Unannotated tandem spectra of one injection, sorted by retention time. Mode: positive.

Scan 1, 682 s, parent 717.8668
mz_array = { 117.094, 175.136, 389.252, 402.260, 409.269, 431.282, 433.279, 438.289, 447.293, 460.303, 467.311, 489.322, 505.335, 547.365, 563.376, 621.420, 665.446, 679.461 };
intensity_array = { 98.0, 72.0, 68.6, 73.1, 70.9, 90.5, 72.2, 97.6, 87.6, 100.0, 92.3, 80.5, 86.2, 68.8, 70.2, 72.2, 75.5, 83.4 };

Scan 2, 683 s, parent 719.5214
mz_array = { 117.095, 175.135, 389.252, 402.260, 409.269, 431.283, 433.280, 438.289, 447.294, 460.304, 467.310, 489.324, 491.320, 505.336, 563.378, 607.403, 621.423, 679.463 };
intensity_array = { 100.0, 80.0, 64.6, 77.0, 71.6, 81.4, 83.2, 71.6, 73.4, 79.8, 78.7, 78.3, 80.9, 84.1, 82.8, 64.2, 63.3, 67.1 };

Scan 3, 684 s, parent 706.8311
mz_array = { 117.094, 380.247, 389.253, 409.268, 438.289, 438.793, 447.294, 467.310, 467.812, 496.333, 496.835, 505.336, 525.351, 563.377, 621.418, 679.458, 686.806, 706.822 };
intensity_array = { 6.9, 8.0, 9.4, 11.5, 13.8, 6.0, 12.0, 11.3, 5.9, 11.6, 6.5, 10.1, 7.9, 8.3, 10.3, 11.0, 6.4, 100.0 };

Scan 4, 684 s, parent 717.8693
mz_array = { 117.095, 402.262, 409.269, 431.284, 433.278, 438.291, 447.294, 460.303, 467.311, 489.323, 491.322, 496.331, 505.336, 518.346, 563.378, 621.419, 665.449, 679.463 };
intensity_array = { 75.4, 78.5, 100.0, 88.8, 78.0, 95.6, 89.2, 92.4, 84.3, 93.1, 76.8, 74.4, 82.1, 82.1, 71.2, 81.0, 74.9, 80.4 };

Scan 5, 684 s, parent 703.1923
mz_array = { 117.095, 175.136, 380.249, 389.252, 409.269, 438.290, 447.294, 467.311, 467.816, 496.331, 496.833, 505.336, 525.353, 554.373, 563.378, 621.420, 679.461, 701.480 };
intensity_array = { 64.7, 41.5, 52.7, 63.6, 85.4, 86.2, 93.2, 100.0, 40.7, 75.8, 39.5, 71.6, 52.3, 40.2, 73.7, 73.6, 88.7, 46.1 };

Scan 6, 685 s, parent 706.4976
mz_array = { 117.095, 175.136, 380.248, 389.254, 409.269, 438.291, 438.792, 447.294, 467.311, 467.813, 496.333, 505.336, 525.354, 554.374, 563.377, 621.418, 679.463, 706.488 };
intensity_array = { 6.0, 3.9, 5.8, 6.8, 8.3, 8.1, 5.0, 9.5, 8.2, 4.2, 7.2, 7.5, 5.7, 4.4, 6.1, 6.8, 7.3, 100.0 };

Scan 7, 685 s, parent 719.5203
mz_array = { 117.095, 175.137, 389.251, 409.269, 431.282, 433.279, 438.292, 447.295, 460.303, 467.312, 489.323, 491.322, 496.333, 505.336, 563.378, 621.419, 665.450, 679.464 };
intensity_array = { 100.0, 69.9, 71.8, 72.4, 79.9, 76.4, 90.2, 85.2, 90.0, 72.8, 88.3, 77.1, 74.6, 75.7, 71.6, 82.8, 67.4, 93.3 };

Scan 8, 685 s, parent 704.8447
mz_array = { 117.094, 175.136, 380.248, 389.253, 409.270, 438.291, 438.793, 447.294, 467.311, 467.813, 496.333, 496.834, 505.336, 525.353, 554.376, 563.378, 621.420, 679.462 };
intensity_array = { 57.8, 48.1, 47.7, 65.6, 69.0, 82.3, 39.1, 100.0, 86.8, 36.5, 61.6, 33.0, 79.6, 50.3, 34.9, 65.4, 71.5, 81.3 };

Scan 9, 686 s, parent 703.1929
mz_array = { 117.095, 175.136, 380.248, 389.253, 409.270, 438.291, 438.792, 447.295, 467.312, 467.812, 496.334, 496.833, 505.336, 525.354, 554.375, 563.377, 621.420, 679.462 };
intensity_array = { 60.8, 48.9, 60.5, 81.3, 93.4, 91.7, 46.1, 100.0, 91.2, 46.2, 74.6, 39.6, 79.9, 63.1, 46.9, 84.8, 78.4, 91.7 };

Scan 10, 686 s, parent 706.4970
mz_array = { 117.095, 380.249, 389.253, 409.270, 438.291, 438.793, 447.295, 467.311, 467.813, 496.333, 496.835, 505.337, 525.355, 554.376, 563.379, 621.421, 679.463, 706.489 };
intensity_array = { 4.6, 5.8, 5.7, 7.3, 8.7, 4.2, 8.5, 8.3, 4.6, 6.8, 4.0, 7.5, 5.6, 4.0, 5.8, 6.6, 8.1, 100.0 };

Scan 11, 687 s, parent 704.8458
mz_array = { 117.095, 175.136, 186.127, 380.250, 389.254, 409.270, 438.291, 438.793, 447.295, 467.313, 496.333, 496.835, 505.337, 525.355, 554.375, 563.378, 621.422, 679.463 };
intensity_array = { 62.6, 54.6, 41.2, 55.1, 68.0, 67.4, 85.3, 42.0, 100.0, 97.3, 77.0, 41.4, 85.2, 51.7, 41.0, 81.5, 76.3, 97.6 };

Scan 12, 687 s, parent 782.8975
mz_array = { 99.085, 117.095, 157.127, 175.137, 233.178, 409.268, 410.261, 438.291, 439.283, 447.295, 468.305, 496.332, 497.327, 505.339, 526.345, 555.369, 563.378, 737.506 };
intensity_array = { 53.8, 90.5, 59.5, 100.0, 68.2, 57.0, 68.9, 57.0, 55.8, 66.5, 62.5, 56.1, 62.1, 62.7, 56.9, 58.4, 60.4, 55.1 };

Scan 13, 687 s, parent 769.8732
mz_array = { 99.084, 117.094, 157.126, 175.136, 438.290, 446.288, 447.296, 467.311, 475.310, 496.334, 504.330, 533.352, 562.370, 621.423, 720.827, 721.164, 737.507, 769.864 };
intensity_array = { 3.2, 3.8, 3.5, 3.3, 4.0, 3.1, 3.2, 3.7, 3.7, 3.2, 4.7, 3.9, 3.4, 3.3, 3.1, 3.8, 3.8, 100.0 };

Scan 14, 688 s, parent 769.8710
mz_array = { 99.085, 117.095, 157.126, 175.137, 409.270, 417.267, 438.293, 447.297, 467.314, 475.309, 496.335, 504.331, 525.357, 533.350, 621.422, 720.829, 721.165, 769.865 };
intensity_array = { 3.5, 4.4, 3.1, 3.6, 3.5, 4.4, 3.1, 3.9, 3.6, 3.7, 3.1, 4.6, 3.2, 3.7, 3.4, 3.3, 4.8, 100.0 };

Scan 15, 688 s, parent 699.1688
mz_array = { 117.095, 157.126, 175.137, 186.128, 233.178, 380.250, 389.254, 409.269, 438.292, 447.296, 467.313, 496.334, 505.338, 525.354, 554.378, 563.379, 621.421, 679.463 };
intensity_array = { 85.0, 33.4, 63.3, 31.6, 38.5, 55.2, 79.0, 73.7, 79.1, 100.0, 75.0, 61.5, 93.8, 52.3, 31.6, 87.9, 74.8, 79.3 };

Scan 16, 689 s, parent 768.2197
mz_array = { 117.095, 157.126, 175.137, 389.253, 409.270, 417.267, 446.289, 447.293, 467.313, 475.310, 504.331, 533.350, 563.379, 621.424, 695.461, 721.166, 737.505, 753.501 };
intensity_array = { 100.0, 54.9, 78.7, 66.2, 55.6, 54.7, 66.3, 56.1, 53.6, 83.8, 55.6, 64.4, 50.4, 54.2, 53.4, 58.4, 59.1, 58.1 };

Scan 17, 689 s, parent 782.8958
mz_array = { 99.084, 117.095, 175.137, 233.179, 381.241, 409.271, 438.287, 439.279, 447.294, 467.310, 468.309, 496.334, 497.325, 505.334, 526.347, 679.467, 737.504, 739.487 };
intensity_array = { 49.3, 100.0, 61.7, 45.2, 55.3, 59.5, 50.0, 63.7, 63.8, 59.0, 67.4, 53.3, 61.2, 51.1, 61.2, 44.8, 55.0, 45.7 };

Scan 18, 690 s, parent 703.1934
mz_array = { 117.095, 175.136, 380.248, 389.253, 409.270, 438.291, 438.793, 447.295, 467.312, 467.814, 496.334, 496.834, 505.337, 525.354, 554.376, 563.379, 621.421, 679.463 };
intensity_array = { 58.8, 43.2, 59.1, 71.5, 81.7, 88.4, 43.4, 100.0, 93.8, 46.0, 84.4, 38.9, 82.0, 63.9, 46.9, 67.8, 78.6, 87.0 };

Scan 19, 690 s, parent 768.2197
mz_array = { 117.094, 157.126, 175.136, 233.177, 388.248, 417.270, 438.293, 446.289, 447.294, 467.312, 475.309, 504.331, 505.337, 521.332, 533.354, 563.378, 679.464, 737.506 };
intensity_array = { 100.0, 60.6, 77.4, 46.2, 54.2, 48.6, 53.7, 62.5, 63.3, 50.0, 65.6, 55.0, 65.4, 47.1, 48.5, 54.9, 71.9, 62.2 };

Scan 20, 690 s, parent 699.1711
mz_array = { 117.095, 157.126, 175.136, 233.178, 313.201, 380.248, 389.252, 409.268, 438.289, 438.792, 447.296, 467.312, 496.333, 505.337, 525.355, 563.378, 621.422, 679.462 };
intensity_array = { 78.1, 34.2, 69.8, 41.9, 29.5, 49.4, 72.9, 76.0, 75.1, 32.3, 100.0, 76.6, 58.4, 91.9, 43.4, 80.1, 70.9, 75.8 };

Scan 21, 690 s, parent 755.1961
mz_array = { 117.095, 175.136, 409.270, 424.277, 438.290, 447.294, 453.296, 482.318, 496.331, 505.336, 511.339, 679.462, 706.153, 706.493, 706.820, 709.473, 737.503, 755.188 };
intensity_array = { 5.0, 4.0, 4.5, 4.5, 4.0, 4.1, 5.3, 4.3, 3.8, 4.0, 4.1, 3.8, 8.4, 9.1, 6.0, 4.1, 4.7, 100.0 };

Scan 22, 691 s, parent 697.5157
mz_array = { 117.095, 175.136, 186.128, 233.177, 380.247, 389.253, 409.271, 409.773, 438.290, 438.792, 447.292, 467.310, 496.332, 505.336, 525.356, 563.379, 621.423, 679.463 };
intensity_array = { 92.5, 72.1, 42.6, 45.6, 59.8, 68.5, 75.4, 46.3, 100.0, 45.4, 87.9, 69.6, 63.3, 92.1, 47.5, 68.7, 66.8, 63.1 };

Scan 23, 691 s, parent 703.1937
mz_array = { 117.094, 175.135, 380.248, 389.251, 409.267, 438.288, 438.790, 447.293, 467.309, 467.811, 496.331, 496.833, 505.334, 525.352, 554.372, 563.376, 621.418, 679.459 };
intensity_array = { 60.4, 47.3, 68.4, 75.4, 95.6, 99.6, 47.4, 91.4, 100.0, 50.5, 88.7, 42.5, 81.5, 69.3, 47.4, 77.3, 78.3, 98.1 };

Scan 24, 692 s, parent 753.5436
mz_array = { 117.094, 157.125, 175.135, 409.265, 419.263, 424.274, 438.284, 453.296, 467.310, 482.314, 505.336, 511.334, 679.455, 706.151, 706.487, 706.820, 709.468, 737.501 };
intensity_array = { 61.4, 41.2, 45.0, 54.9, 48.2, 46.2, 42.6, 52.3, 46.9, 42.4, 54.1, 52.3, 44.6, 79.4, 100.0, 66.7, 41.2, 58.0 };

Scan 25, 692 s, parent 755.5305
mz_array = { 117.093, 175.136, 380.248, 409.269, 424.273, 438.288, 447.293, 453.294, 467.311, 482.315, 511.335, 540.357, 621.418, 706.147, 706.486, 706.822, 709.466, 737.502 };
intensity_array = { 72.7, 57.2, 59.5, 65.6, 69.4, 77.3, 52.7, 72.2, 70.8, 79.3, 65.9, 54.2, 53.5, 55.3, 100.0, 61.3, 57.3, 56.7 };

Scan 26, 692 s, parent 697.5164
mz_array = { 117.094, 175.135, 233.175, 371.241, 380.245, 389.251, 409.268, 409.770, 438.292, 438.792, 447.292, 467.309, 496.332, 505.335, 554.372, 563.375, 621.421, 679.462 };
intensity_array = { 79.8, 68.9, 45.0, 40.1, 56.5, 87.1, 77.8, 40.7, 95.1, 42.7, 95.3, 87.0, 72.2, 100.0, 55.5, 66.4, 55.0, 62.3 };

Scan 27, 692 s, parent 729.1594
mz_array = { 706.151, 706.485, 706.820, 707.054, 707.154, 707.487, 707.825, 710.965, 711.232, 711.480, 725.159, 725.496, 725.832, 726.165, 726.497, 726.831, 727.154, 727.475 };
intensity_array = { 89.9, 100.0, 64.1, 1.8, 34.1, 14.2, 4.2, 2.0, 3.2, 2.9, 1.6, 14.7, 19.6, 17.4, 8.8, 3.8, 1.5, 1.6 };

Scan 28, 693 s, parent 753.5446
mz_array = { 117.093, 175.136, 419.263, 424.271, 438.288, 447.291, 453.291, 467.309, 482.315, 496.328, 505.333, 511.334, 679.457, 706.149, 706.486, 706.816, 709.469, 737.502 };
intensity_array = { 68.3, 54.5, 48.9, 68.0, 54.5, 52.1, 56.9, 59.5, 67.7, 49.0, 50.7, 55.9, 47.6, 85.2, 100.0, 59.0, 47.6, 59.2 };

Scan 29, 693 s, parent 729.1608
mz_array = { 447.291, 689.208, 706.018, 706.150, 706.485, 706.696, 706.818, 707.153, 707.489, 707.820, 711.221, 725.161, 725.493, 725.830, 726.168, 726.496, 726.830, 727.476 };
intensity_array = { 1.9, 1.6, 1.6, 100.0, 98.1, 1.9, 64.6, 29.0, 12.3, 4.9, 1.5, 1.6, 20.4, 26.9, 22.1, 11.7, 4.8, 2.8 };

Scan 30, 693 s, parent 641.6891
mz_array = { 133.088, 175.135, 349.183, 380.243, 389.247, 402.258, 438.289, 467.305, 476.298, 489.327, 496.331, 496.825, 505.327, 525.346, 581.355, 592.383, 612.419, 621.411 };
intensity_array = { 50.1, 54.5, 80.2, 76.5, 66.4, 78.0, 90.6, 59.2, 69.9, 50.1, 100.0, 52.0, 72.1, 78.9, 78.9, 54.2, 56.4, 59.9 };

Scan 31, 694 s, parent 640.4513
mz_array = { 117.096, 175.134, 349.187, 380.246, 418.252, 438.286, 467.311, 467.812, 489.323, 496.325, 505.320, 511.336, 525.344, 554.371, 554.868, 581.348, 583.391, 621.413 };
intensity_array = { 57.8, 57.5, 53.2, 40.2, 43.1, 58.4, 100.0, 51.4, 55.2, 52.3, 48.8, 43.1, 41.1, 55.8, 57.2, 66.2, 84.7, 60.4 };

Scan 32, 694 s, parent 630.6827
mz_array = { 226.953, 371.243, 402.261, 409.266, 425.256, 431.285, 439.278, 447.292, 453.289, 460.308, 461.289, 467.306, 489.320, 496.331, 504.329, 525.348, 554.376, 576.382 };
intensity_array = { 86.6, 56.9, 81.5, 100.0, 50.7, 91.6, 48.5, 64.5, 51.1, 48.9, 48.2, 86.9, 71.3, 62.0, 60.1, 57.3, 55.1, 56.2 };

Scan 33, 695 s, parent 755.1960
mz_array = { 117.094, 395.251, 409.267, 424.272, 438.288, 447.291, 453.293, 467.309, 482.314, 496.329, 511.333, 540.357, 621.415, 679.461, 706.149, 706.485, 709.470, 737.500 };
intensity_array = { 97.2, 72.4, 78.2, 77.9, 87.8, 83.0, 80.1, 97.5, 100.0, 66.9, 91.2, 76.4, 66.0, 65.4, 84.3, 81.5, 67.1, 76.4 };

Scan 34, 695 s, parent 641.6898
mz_array = { 349.182, 409.267, 418.251, 431.275, 438.289, 447.286, 460.301, 467.311, 476.300, 496.331, 505.327, 525.348, 547.358, 554.371, 563.369, 576.381, 621.401, 639.395 };
intensity_array = { 40.8, 87.7, 59.0, 60.6, 100.0, 46.4, 60.6, 52.3, 55.2, 63.6, 46.1, 56.3, 42.1, 74.0, 61.1, 59.8, 63.0, 49.6 };

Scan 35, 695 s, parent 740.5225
mz_array = { 117.094, 380.249, 402.258, 409.266, 431.280, 438.288, 438.793, 447.291, 460.302, 467.308, 489.322, 505.334, 547.361, 621.415, 720.826, 721.158, 721.493, 737.493 };
intensity_array = { 89.7, 67.8, 100.0, 67.0, 85.5, 87.5, 68.0, 81.8, 79.9, 83.5, 87.1, 66.0, 73.2, 68.6, 88.6, 72.2, 77.3, 84.6 };

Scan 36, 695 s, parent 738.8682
mz_array = { 117.094, 402.260, 409.267, 431.279, 433.276, 438.286, 447.289, 460.304, 467.309, 489.321, 496.329, 505.336, 525.353, 563.372, 679.456, 735.498, 735.834, 736.496 };
intensity_array = { 66.3, 43.9, 45.9, 60.4, 48.9, 69.1, 49.2, 44.1, 55.5, 66.1, 53.4, 48.4, 45.5, 55.2, 48.6, 63.0, 100.0, 45.7 };

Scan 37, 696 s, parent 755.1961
mz_array = { 117.094, 395.252, 409.270, 424.271, 438.288, 447.292, 453.294, 467.310, 482.313, 496.332, 511.334, 525.350, 540.355, 569.377, 621.416, 706.485, 709.467, 737.500 };
intensity_array = { 92.7, 62.4, 71.5, 88.3, 84.0, 67.1, 100.0, 85.8, 91.5, 65.4, 77.6, 65.2, 69.4, 63.0, 63.0, 66.2, 62.8, 77.7 };

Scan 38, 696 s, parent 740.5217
mz_array = { 117.093, 175.135, 389.251, 402.258, 409.267, 438.288, 447.292, 460.301, 467.309, 489.321, 496.327, 518.345, 525.349, 547.362, 563.373, 679.458, 723.483, 737.499 };
intensity_array = { 83.8, 64.1, 73.3, 75.5, 62.4, 65.6, 79.6, 70.0, 100.0, 72.4, 59.1, 72.1, 74.1, 60.0, 69.8, 68.2, 63.9, 84.4 };

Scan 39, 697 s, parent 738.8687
mz_array = { 117.093, 175.135, 389.253, 409.266, 431.277, 433.274, 438.287, 447.290, 460.303, 467.311, 496.330, 505.333, 518.343, 665.441, 679.454, 723.486, 735.832, 736.495 };
intensity_array = { 77.2, 80.9, 62.9, 72.9, 63.3, 58.4, 91.5, 100.0, 90.2, 71.0, 78.6, 74.6, 68.8, 68.7, 65.2, 59.5, 60.7, 63.3 };

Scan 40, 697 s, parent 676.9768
mz_array = { 117.095, 133.088, 157.123, 175.137, 233.174, 409.261, 425.262, 447.286, 482.312, 519.330, 526.344, 533.347, 554.367, 577.381, 599.389, 621.415, 674.696, 674.953 };
intensity_array = { 60.0, 80.4, 84.8, 100.0, 66.5, 64.9, 66.8, 66.5, 63.4, 61.0, 62.3, 84.8, 63.4, 63.9, 62.8, 61.0, 82.4, 80.4 };

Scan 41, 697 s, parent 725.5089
mz_array = { 175.135, 380.245, 389.251, 409.268, 438.288, 447.291, 467.310, 496.331, 505.334, 525.348, 563.375, 621.416, 679.456, 706.149, 706.484, 706.819, 707.154, 721.829 };
intensity_array = { 15.2, 17.5, 14.8, 24.6, 28.1, 19.3, 23.9, 15.0, 16.7, 15.2, 16.3, 14.3, 23.9, 90.8, 100.0, 67.8, 32.7, 22.3 };

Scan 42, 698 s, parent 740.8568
mz_array = { 117.094, 380.245, 402.260, 409.269, 431.280, 438.288, 438.788, 447.292, 460.302, 467.309, 489.322, 496.330, 505.333, 518.344, 547.362, 679.461, 723.483, 737.499 };
intensity_array = { 83.6, 64.2, 65.6, 71.2, 88.1, 92.8, 61.4, 72.7, 97.3, 100.0, 82.5, 77.1, 69.6, 96.7, 61.2, 65.8, 68.9, 90.1 };

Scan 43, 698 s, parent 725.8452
mz_array = { 380.248, 389.249, 409.268, 409.769, 438.286, 447.292, 467.309, 467.812, 496.331, 505.334, 525.353, 563.374, 621.417, 679.459, 706.151, 706.486, 706.818, 707.155 };
intensity_array = { 24.7, 22.6, 28.4, 20.9, 36.1, 30.2, 34.5, 24.1, 28.3, 27.8, 25.7, 20.3, 25.2, 25.9, 97.0, 100.0, 61.4, 30.5 };

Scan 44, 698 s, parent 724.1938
mz_array = { 380.245, 409.269, 438.288, 447.291, 467.311, 496.332, 505.334, 525.349, 563.374, 621.415, 679.457, 706.149, 706.485, 706.819, 720.824, 721.159, 721.497, 721.830 };
intensity_array = { 16.3, 18.2, 25.4, 21.5, 26.0, 19.1, 17.8, 17.4, 20.7, 17.4, 22.4, 50.5, 51.9, 25.1, 51.9, 100.0, 50.5, 28.4 };

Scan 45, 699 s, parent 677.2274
mz_array = { 87.047, 117.095, 157.125, 175.137, 381.237, 410.257, 417.263, 438.284, 439.278, 446.282, 467.310, 489.326, 533.345, 555.362, 563.374, 577.375, 674.458, 675.450 };
intensity_array = { 51.8, 100.0, 81.9, 60.7, 55.5, 55.7, 45.3, 46.4, 80.0, 51.8, 46.8, 53.2, 58.0, 48.2, 46.2, 48.5, 51.4, 70.1 };

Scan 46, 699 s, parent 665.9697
mz_array = { 117.094, 133.090, 158.965, 226.952, 410.260, 417.264, 446.284, 447.295, 496.327, 504.327, 525.348, 533.346, 548.351, 591.392, 663.434, 663.692, 663.939, 664.198 };
intensity_array = { 82.4, 39.0, 38.8, 61.8, 40.5, 40.5, 50.5, 45.7, 45.7, 42.3, 38.2, 65.7, 36.3, 38.3, 87.0, 100.0, 61.8, 41.0 };

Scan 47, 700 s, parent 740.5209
mz_array = { 117.094, 380.246, 402.259, 409.266, 431.282, 433.277, 438.288, 447.291, 460.301, 467.308, 489.320, 496.330, 518.343, 547.363, 621.417, 679.456, 723.486, 737.500 };
intensity_array = { 88.2, 61.9, 65.0, 84.5, 75.5, 61.6, 80.6, 74.7, 100.0, 84.1, 96.1, 68.9, 69.5, 62.3, 62.3, 62.3, 65.0, 83.6 };

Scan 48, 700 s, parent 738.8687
mz_array = { 117.093, 402.258, 409.266, 431.281, 433.276, 438.288, 447.292, 460.302, 467.309, 489.322, 496.329, 505.333, 518.341, 563.377, 621.419, 679.456, 723.483, 736.737 };
intensity_array = { 98.3, 68.8, 81.9, 75.9, 62.1, 100.0, 74.0, 73.6, 80.1, 88.0, 69.1, 66.6, 78.7, 65.2, 78.3, 77.9, 85.1, 74.9 };

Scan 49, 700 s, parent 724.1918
mz_array = { 117.094, 380.246, 389.251, 409.267, 438.287, 447.292, 467.309, 496.327, 505.332, 525.349, 563.372, 621.418, 679.457, 706.150, 706.486, 720.824, 721.161, 721.493 };
intensity_array = { 69.5, 49.5, 56.9, 66.1, 72.8, 73.8, 81.6, 60.4, 63.4, 52.8, 46.7, 58.1, 62.2, 61.8, 83.0, 74.2, 100.0, 57.6 };

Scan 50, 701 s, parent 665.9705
mz_array = { 117.094, 226.954, 409.263, 424.278, 438.285, 447.290, 461.291, 475.300, 490.317, 497.320, 525.346, 526.341, 533.347, 583.388, 591.391, 663.441, 663.697, 664.444 };
intensity_array = { 53.7, 100.0, 47.6, 54.0, 49.5, 58.2, 48.0, 56.0, 47.5, 52.6, 46.3, 63.2, 54.2, 47.5, 59.5, 70.8, 65.0, 56.6 };

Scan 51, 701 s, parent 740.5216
mz_array = { 117.095, 380.246, 389.251, 402.261, 409.268, 431.280, 438.288, 460.303, 467.307, 489.323, 496.331, 518.342, 525.353, 621.418, 665.443, 679.458, 723.486, 737.498 };
intensity_array = { 65.5, 58.7, 66.2, 71.1, 71.9, 83.7, 69.4, 100.0, 79.5, 81.2, 77.9, 79.0, 64.1, 64.2, 64.7, 68.1, 66.0, 82.0 };

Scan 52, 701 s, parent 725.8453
mz_array = { 117.094, 175.135, 380.248, 389.251, 409.267, 438.289, 447.293, 467.309, 467.810, 496.331, 496.832, 505.334, 525.351, 554.372, 563.375, 621.416, 679.459, 706.485 };
intensity_array = { 56.6, 46.3, 59.3, 65.8, 84.4, 96.8, 86.0, 100.0, 48.7, 78.3, 46.3, 64.4, 62.0, 55.4, 59.5, 65.0, 83.8, 48.3 };

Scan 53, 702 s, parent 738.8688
mz_array = { 117.094, 175.135, 402.260, 409.268, 431.279, 433.276, 438.286, 447.293, 460.301, 467.309, 489.322, 491.320, 496.330, 505.332, 518.342, 549.360, 679.460, 723.484 };
intensity_array = { 100.0, 68.5, 71.5, 93.0, 83.8, 76.0, 79.8, 79.5, 96.3, 90.4, 93.3, 65.4, 64.4, 83.6, 77.3, 65.0, 74.4, 77.9 };

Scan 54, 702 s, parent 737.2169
mz_array = { 117.094, 402.260, 409.267, 431.279, 433.275, 438.288, 447.291, 460.301, 467.306, 489.324, 496.329, 505.332, 518.342, 547.363, 563.377, 621.416, 665.444, 723.486 };
intensity_array = { 96.0, 77.9, 89.2, 98.1, 74.3, 95.8, 69.8, 96.3, 93.2, 100.0, 78.9, 63.9, 67.4, 76.9, 66.0, 69.3, 75.5, 74.3 };

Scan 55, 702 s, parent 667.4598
mz_array = { 117.093, 175.135, 226.952, 388.240, 409.272, 417.263, 446.284, 453.297, 468.298, 475.303, 504.327, 511.331, 526.340, 533.351, 540.357, 562.870, 620.415, 665.957 };
intensity_array = { 46.0, 51.4, 54.5, 51.4, 43.4, 43.4, 50.5, 64.9, 51.9, 48.4, 59.9, 52.9, 59.7, 71.9, 43.3, 41.9, 41.0, 100.0 };

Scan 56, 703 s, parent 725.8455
mz_array = { 117.094, 380.246, 389.252, 409.267, 409.769, 438.288, 438.790, 447.292, 467.309, 467.810, 496.330, 496.831, 505.334, 525.352, 554.372, 563.376, 621.416, 679.458 };
intensity_array = { 56.5, 62.5, 64.9, 92.0, 40.9, 96.0, 51.5, 89.4, 100.0, 50.8, 86.3, 47.8, 74.2, 69.3, 55.9, 64.1, 66.0, 74.9 };

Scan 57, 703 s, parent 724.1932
mz_array = { 117.094, 175.135, 186.126, 380.246, 389.251, 409.267, 438.288, 438.789, 447.292, 467.308, 467.812, 496.329, 505.333, 525.350, 554.371, 563.374, 621.417, 679.458 };
intensity_array = { 76.2, 47.8, 40.7, 55.4, 73.4, 83.1, 100.0, 45.1, 98.2, 83.2, 43.5, 79.3, 78.6, 61.9, 49.5, 57.3, 76.5, 75.7 };

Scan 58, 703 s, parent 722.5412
mz_array = { 117.094, 175.135, 380.246, 389.251, 409.267, 438.288, 438.791, 447.292, 467.309, 467.811, 496.328, 505.334, 525.351, 525.854, 554.372, 563.375, 621.416, 679.459 };
intensity_array = { 52.1, 42.4, 62.9, 62.0, 84.2, 90.7, 39.8, 90.7, 100.0, 44.2, 82.3, 68.0, 65.9, 38.2, 50.4, 65.6, 54.9, 72.1 };

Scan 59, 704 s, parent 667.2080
mz_array = { 117.094, 157.125, 175.137, 226.952, 395.251, 409.271, 417.265, 431.278, 447.293, 468.296, 489.317, 496.328, 497.324, 505.325, 525.350, 555.362, 563.365, 584.381 };
intensity_array = { 100.0, 61.2, 65.6, 81.3, 61.6, 61.0, 50.2, 56.0, 61.8, 52.1, 55.2, 71.0, 59.6, 59.8, 74.1, 49.4, 52.5, 51.2 };

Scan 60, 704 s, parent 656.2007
mz_array = { 419.257, 424.279, 453.285, 461.288, 482.312, 490.311, 497.320, 504.326, 511.332, 519.337, 526.346, 540.362, 635.922, 637.411, 649.430, 651.433, 652.687, 656.191 };
intensity_array = { 3.3, 6.1, 4.0, 4.7, 4.3, 3.9, 4.0, 3.9, 5.2, 3.4, 5.4, 7.2, 3.3, 3.7, 3.4, 3.3, 5.1, 100.0 };

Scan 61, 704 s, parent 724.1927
mz_array = { 117.094, 175.135, 380.247, 389.251, 409.267, 409.769, 438.289, 438.791, 447.293, 467.309, 467.811, 496.330, 505.334, 525.349, 554.372, 563.376, 621.417, 679.459 };
intensity_array = { 53.0, 55.5, 61.0, 64.2, 79.9, 41.9, 100.0, 51.3, 95.4, 93.8, 54.1, 87.0, 84.9, 61.0, 49.3, 80.8, 73.4, 98.1 };

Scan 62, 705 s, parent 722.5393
mz_array = { 117.094, 175.135, 380.247, 389.251, 409.267, 438.288, 438.790, 447.293, 467.309, 467.811, 496.329, 496.832, 505.334, 525.351, 554.372, 563.376, 621.417, 679.458 };
intensity_array = { 48.6, 36.9, 54.8, 63.3, 85.3, 100.0, 40.2, 90.6, 98.1, 50.2, 80.7, 45.3, 68.1, 65.5, 43.4, 56.5, 70.4, 81.8 };

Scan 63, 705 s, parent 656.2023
mz_array = { 99.085, 115.080, 388.242, 419.263, 424.269, 439.276, 446.283, 453.296, 475.307, 490.314, 497.323, 505.335, 511.338, 540.363, 547.359, 548.353, 555.372, 562.378 };
intensity_array = { 80.3, 58.9, 88.9, 63.1, 100.0, 64.4, 63.3, 88.1, 72.2, 93.6, 59.4, 62.5, 87.3, 76.1, 59.4, 66.1, 67.3, 68.6 };

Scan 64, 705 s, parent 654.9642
mz_array = { 117.094, 133.090, 226.955, 395.253, 424.275, 431.282, 446.293, 460.297, 461.290, 468.302, 482.309, 482.812, 533.351, 548.349, 584.889, 651.430, 652.427, 652.688 };
intensity_array = { 100.0, 63.4, 79.7, 60.6, 72.8, 61.2, 58.4, 68.8, 60.9, 58.1, 64.7, 72.8, 67.2, 72.8, 64.1, 63.8, 73.7, 58.4 };

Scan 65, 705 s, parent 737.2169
mz_array = { 117.095, 175.136, 373.239, 389.251, 402.260, 409.267, 431.279, 433.277, 438.287, 447.292, 460.302, 467.310, 489.323, 496.331, 505.333, 518.344, 665.445, 723.487 };
intensity_array = { 71.7, 84.3, 68.0, 64.5, 81.7, 80.9, 83.3, 63.9, 100.0, 70.8, 90.0, 90.4, 97.4, 69.3, 66.2, 72.7, 67.1, 65.0 };

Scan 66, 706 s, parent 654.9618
mz_array = { 133.090, 233.173, 395.250, 409.260, 447.294, 453.290, 467.310, 468.301, 496.330, 511.335, 526.342, 540.354, 569.882, 591.391, 621.414, 651.427, 652.680, 652.937 };
intensity_array = { 64.8, 63.7, 72.9, 59.3, 70.7, 100.0, 69.5, 64.3, 76.7, 96.7, 72.6, 60.9, 56.8, 64.6, 83.9, 71.5, 60.4, 63.1 };

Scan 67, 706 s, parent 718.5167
mz_array = { 117.094, 175.135, 233.176, 351.228, 380.248, 389.251, 409.268, 438.289, 447.293, 467.310, 496.330, 496.833, 505.334, 525.351, 554.373, 563.375, 621.416, 679.459 };
intensity_array = { 78.7, 54.0, 42.8, 40.2, 59.1, 66.1, 66.9, 100.0, 83.1, 72.2, 62.8, 37.1, 84.4, 53.4, 47.9, 69.3, 73.1, 71.2 };

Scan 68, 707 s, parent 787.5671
mz_array = { 99.083, 117.095, 175.135, 380.249, 405.250, 417.265, 438.286, 446.284, 447.293, 475.307, 496.329, 504.324, 533.353, 621.416, 679.458, 725.502, 740.511, 740.844 };
intensity_array = { 55.3, 68.8, 60.3, 54.2, 52.0, 61.4, 100.0, 68.8, 53.2, 62.8, 49.8, 66.2, 55.1, 62.4, 58.8, 54.8, 73.2, 63.2 };

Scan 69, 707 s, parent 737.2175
mz_array = { 117.094, 175.135, 380.247, 402.260, 409.269, 431.279, 433.276, 438.287, 447.292, 460.299, 467.308, 489.322, 496.330, 505.332, 518.344, 547.366, 679.457, 723.484 };
intensity_array = { 100.0, 65.7, 58.6, 56.9, 85.4, 80.3, 64.7, 78.6, 66.2, 74.2, 78.1, 80.9, 59.4, 60.7, 83.8, 60.0, 71.0, 64.5 };

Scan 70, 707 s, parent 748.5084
mz_array = { 117.095, 175.136, 496.325, 725.391, 725.497, 725.833, 726.166, 726.500, 726.831, 727.172, 727.507, 744.506, 744.841, 745.180, 745.513, 745.840, 746.178, 746.503 };
intensity_array = { 1.7, 1.4, 1.9, 1.5, 84.0, 100.0, 66.1, 35.5, 12.8, 6.2, 1.6, 1.5, 7.5, 7.6, 5.9, 4.2, 4.4, 1.3 };

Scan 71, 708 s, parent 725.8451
mz_array = { 117.094, 380.246, 389.251, 409.267, 409.770, 438.289, 438.790, 447.292, 467.310, 467.811, 496.331, 496.832, 505.334, 525.352, 554.371, 563.375, 621.417, 679.459 };
intensity_array = { 46.3, 58.3, 62.0, 87.6, 39.1, 100.0, 45.7, 69.8, 96.0, 52.2, 82.2, 46.4, 63.8, 73.5, 45.1, 52.4, 61.7, 72.7 };

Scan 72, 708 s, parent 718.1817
mz_array = { 117.094, 157.125, 175.135, 233.176, 380.247, 389.250, 409.267, 438.289, 447.292, 467.309, 496.331, 505.334, 563.375, 621.416, 679.460, 714.727, 714.976, 715.226 };
intensity_array = { 100.0, 45.6, 90.1, 52.3, 50.3, 69.5, 71.1, 72.4, 85.7, 74.3, 61.0, 79.0, 71.9, 80.3, 84.5, 69.5, 81.1, 48.1 };

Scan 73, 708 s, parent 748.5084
mz_array = { 424.267, 725.499, 725.749, 725.833, 726.040, 726.166, 726.420, 726.503, 726.767, 726.832, 727.170, 727.507, 744.838, 745.178, 745.505, 745.853, 746.159, 746.513 };
intensity_array = { 1.2, 93.9, 2.7, 100.0, 1.6, 61.5, 1.6, 39.0, 1.4, 16.3, 5.0, 2.1, 10.1, 13.3, 7.6, 4.6, 1.9, 1.7 };

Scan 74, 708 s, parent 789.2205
mz_array = { 99.084, 117.094, 409.269, 417.264, 438.289, 446.287, 447.291, 463.293, 467.310, 475.307, 496.332, 504.325, 505.335, 533.350, 679.464, 725.498, 725.835, 740.171 };
intensity_array = { 91.1, 100.0, 77.2, 70.0, 80.4, 88.3, 85.9, 61.5, 64.1, 67.9, 68.0, 74.3, 82.4, 74.8, 72.2, 67.0, 70.7, 74.3 };

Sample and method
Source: Mus musculus
MS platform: impact
Material: feces
Method: LC-MS C18 positive ESI, maXis Impact
Extract: 50% methanol
Infection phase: post
Latitude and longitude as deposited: 32.84 N, 117.26 W
Time: day 49 post-infection
Treatment: uninfected control
Health: healthy
Keywords: Chagas, fecal, Trypanosoma cruzi
MassIVE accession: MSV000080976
